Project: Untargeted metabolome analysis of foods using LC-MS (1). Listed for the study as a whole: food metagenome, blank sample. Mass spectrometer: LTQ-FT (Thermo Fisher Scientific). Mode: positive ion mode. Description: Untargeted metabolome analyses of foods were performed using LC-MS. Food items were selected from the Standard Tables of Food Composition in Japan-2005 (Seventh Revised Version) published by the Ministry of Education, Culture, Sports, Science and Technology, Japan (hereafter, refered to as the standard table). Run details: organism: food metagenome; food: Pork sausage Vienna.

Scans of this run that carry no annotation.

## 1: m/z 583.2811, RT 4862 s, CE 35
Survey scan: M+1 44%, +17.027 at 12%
227.1668 : 23; 286.2457 : 88; 297.1732 : 25; 298.2734 : 100; 341.4112 : 8; 343.3135 : 16; 402.3223 : 26; 403.3475 : 12; 435.5193 : 6; 470.2746 : 11; 497.3181 : 6; 498.2360 : 8; 510.4238 : 10; 523.2595 : 7; 540.1898 : 9; 548.3635 : 8; 564.3061 : 20; 565.3257 : 91; 566.3564 : 46; 567.5551 : 16; 568.4286 : 65; 569.4946 : 13

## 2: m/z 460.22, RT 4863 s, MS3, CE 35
133.0433 : 3; 155.0215 : 16; 165.1750 : 4; 245.3106 : 38; 263.1856 : 100; 277.2326 : 6; 289.3991 : 12; 306.2570 : 26; 321.2107 : 4; 337.3967 : 9; 348.2818 : 13; 417.1908 : 57; 442.4472 : 10; 443.2367 : 4

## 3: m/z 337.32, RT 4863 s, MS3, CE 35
111.0343 : 23; 117.4147 : 15; 121.1290 : 28; 123.1362 : 18; 133.1371 : 31; 135.0478 : 25; 147.2982 : 17; 148.6559 : 20; 149.2595 : 14; 160.9575 : 24; 162.9401 : 47; 175.1279 : 29; 177.0699 : 20; 185.0939 : 15; 189.1938 : 30; 221.3475 : 14; 235.2422 : 23; 245.1931 : 75; 249.2942 : 29; 263.1759 : 43; 301.4090 : 21; 319.3181 : 100

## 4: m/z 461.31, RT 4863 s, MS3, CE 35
147.1549 : 19; 182.2388 : 4; 240.0887 : 7; 245.4991 : 16; 246.4650 : 8; 263.1496 : 37; 264.1864 : 100; 278.2187 : 13; 307.5585 : 25; 318.6094 : 4; 335.1616 : 13; 347.9319 : 5; 418.2414 : 56

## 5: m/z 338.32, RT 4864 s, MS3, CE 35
109.0913 : 12; 109.8186 : 15; 117.1171 : 12; 124.0819 : 19; 131.0407 : 22; 133.9506 : 31; 148.3249 : 20; 149.2432 : 14; 150.2853 : 19; 151.2432 : 31; 162.1875 : 18; 163.7201 : 13; 176.1628 : 47; 195.3627 : 17; 236.6058 : 13; 245.3073 : 22; 260.3002 : 24; 261.2126 : 12; 263.2228 : 32; 264.4891 : 26; 302.6609 : 36; 320.2995 : 100

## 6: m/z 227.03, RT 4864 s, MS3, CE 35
169.0977 : 21; 197.0001 : 70; 199.0749 : 100; 209.0689 : 8

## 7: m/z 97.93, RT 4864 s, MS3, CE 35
55.0104 : 88; 69.8748 : 100

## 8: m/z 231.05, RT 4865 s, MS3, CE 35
187.1302 : 14; 201.1582 : 6; 203.1013 : 4; 213.1203 : 100

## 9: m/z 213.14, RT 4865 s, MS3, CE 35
90.7400 : 3; 155.1643 : 17; 171.7800 : 4; 183.0889 : 100; 185.0788 : 10

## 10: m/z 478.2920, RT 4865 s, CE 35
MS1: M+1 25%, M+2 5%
337.3071 : 53; 417.0647 : 3; 460.3149 : 100

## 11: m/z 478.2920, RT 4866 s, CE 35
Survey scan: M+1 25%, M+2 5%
264.2882 : 3; 337.4067 : 20; 338.2937 : 50; 417.9946 : 5; 460.3904 : 24; 461.2610 : 100

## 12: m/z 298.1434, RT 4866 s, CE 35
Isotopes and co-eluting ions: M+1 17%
201.1160 : 9; 227.0402 : 100; 228.0594 : 8; 229.1480 : 5

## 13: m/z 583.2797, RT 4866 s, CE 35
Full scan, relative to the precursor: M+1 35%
197.1028 : 4; 227.0921 : 13; 286.2416 : 61; 297.1547 : 13; 298.2192 : 100; 343.3124 : 34; 374.3093 : 3; 402.2589 : 16; 403.2870 : 5; 415.2808 : 3; 521.8354 : 4; 523.4907 : 7; 524.3581 : 3; 539.1797 : 3; 547.5709 : 7; 548.4583 : 8; 555.4638 : 9; 564.2320 : 8; 565.2554 : 63; 566.3691 : 9; 568.3968 : 53; 569.4002 : 11

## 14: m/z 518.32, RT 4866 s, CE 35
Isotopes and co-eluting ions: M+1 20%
184.0483 : 17; 500.3873 : 100

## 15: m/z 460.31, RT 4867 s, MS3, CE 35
154.8521 : 28; 165.3499 : 11; 167.3031 : 4; 183.4308 : 3; 193.3251 : 9; 198.0030 : 14; 219.2692 : 16; 222.2495 : 4; 245.2189 : 53; 263.3011 : 100; 289.2864 : 34; 306.2391 : 54; 307.2399 : 11; 336.5624 : 4; 361.3569 : 6; 371.5598 : 5; 417.1738 : 84; 429.3108 : 12; 442.3591 : 19

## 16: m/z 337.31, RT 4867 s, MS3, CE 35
104.9313 : 24; 132.9092 : 20; 135.1374 : 45; 137.0055 : 21; 138.9733 : 24; 147.0215 : 51; 151.1215 : 37; 161.0505 : 33; 162.9122 : 47; 175.1187 : 17; 177.1033 : 14; 187.1957 : 17; 189.1211 : 27; 190.9857 : 26; 198.9555 : 19; 201.0351 : 18; 245.3988 : 17; 261.3106 : 19; 263.1057 : 66; 283.5258 : 19; 301.1718 : 19; 319.2332 : 100

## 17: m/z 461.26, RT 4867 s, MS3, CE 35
117.1220 : 5; 189.3028 : 22; 245.4193 : 29; 246.4152 : 27; 263.9088 : 100; 290.6171 : 22; 306.4358 : 14; 307.2537 : 21; 336.1493 : 12; 402.3525 : 7; 418.2611 : 73; 443.4192 : 45

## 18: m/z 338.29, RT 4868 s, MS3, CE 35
145.0027 : 100; 163.2986 : 12; 256.4809 : 45

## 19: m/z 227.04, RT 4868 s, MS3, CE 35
169.0530 : 23; 196.9855 : 86; 199.1122 : 100; 208.9927 : 5

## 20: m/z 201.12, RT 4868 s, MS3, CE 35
79.0310 : 7; 134.9647 : 84; 142.8847 : 23; 171.0662 : 100; 173.0620 : 84

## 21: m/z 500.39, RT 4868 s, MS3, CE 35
158.8268 : 5; 181.0379 : 93; 199.0639 : 4; 207.0548 : 5; 215.3350 : 5; 243.3414 : 55; 245.2787 : 8; 261.3033 : 5; 317.2393 : 11; 369.9596 : 4; 409.2217 : 8; 441.2574 : 100; 457.3399 : 3; 484.2189 : 3

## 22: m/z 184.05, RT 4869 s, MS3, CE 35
59.4423 : 4; 86.0148 : 100; 125.0764 : 50; 166.0068 : 7

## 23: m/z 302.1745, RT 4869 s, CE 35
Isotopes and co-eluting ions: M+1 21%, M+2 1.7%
135.0323 : 17; 136.0151 : 12; 180.2009 : 11; 181.0746 : 19; 184.0400 : 5; 187.2149 : 5; 188.1081 : 5; 190.2052 : 4; 201.1176 : 3; 202.1107 : 5; 204.0771 : 3; 213.0923 : 17; 214.1712 : 38; 231.0309 : 47; 232.0571 : 100; 272.2687 : 3; 273.2846 : 7

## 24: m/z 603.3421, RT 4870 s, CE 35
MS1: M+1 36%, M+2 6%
284.1999 : 8; 302.1931 : 100; 369.3280 : 4; 500.2330 : 4; 585.2603 : 11

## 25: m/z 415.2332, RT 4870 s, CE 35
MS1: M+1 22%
302.1946 : 100; 355.3348 : 6

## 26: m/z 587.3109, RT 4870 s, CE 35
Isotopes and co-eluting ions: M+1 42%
201.1235 : 12; 286.2061 : 100; 439.3010 : 9; 440.5037 : 4; 501.3797 : 4; 502.3810 : 28; 569.3381 : 15

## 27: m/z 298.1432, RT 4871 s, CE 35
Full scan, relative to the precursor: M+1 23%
201.0831 : 9; 227.0356 : 100; 228.0336 : 7; 229.1168 : 4

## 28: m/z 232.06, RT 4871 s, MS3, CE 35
184.0871 : 4; 188.0903 : 8; 202.1351 : 6; 204.0247 : 6; 214.0369 : 100

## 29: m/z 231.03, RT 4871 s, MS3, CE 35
173.2059 : 8; 183.2033 : 4; 186.9670 : 16; 203.2667 : 3; 213.1476 : 100

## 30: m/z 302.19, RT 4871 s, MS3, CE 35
135.0767 : 36; 180.0609 : 21; 182.9549 : 4; 187.0115 : 9; 189.1308 : 4; 201.1634 : 10; 213.1341 : 45; 231.1262 : 100; 272.2813 : 6
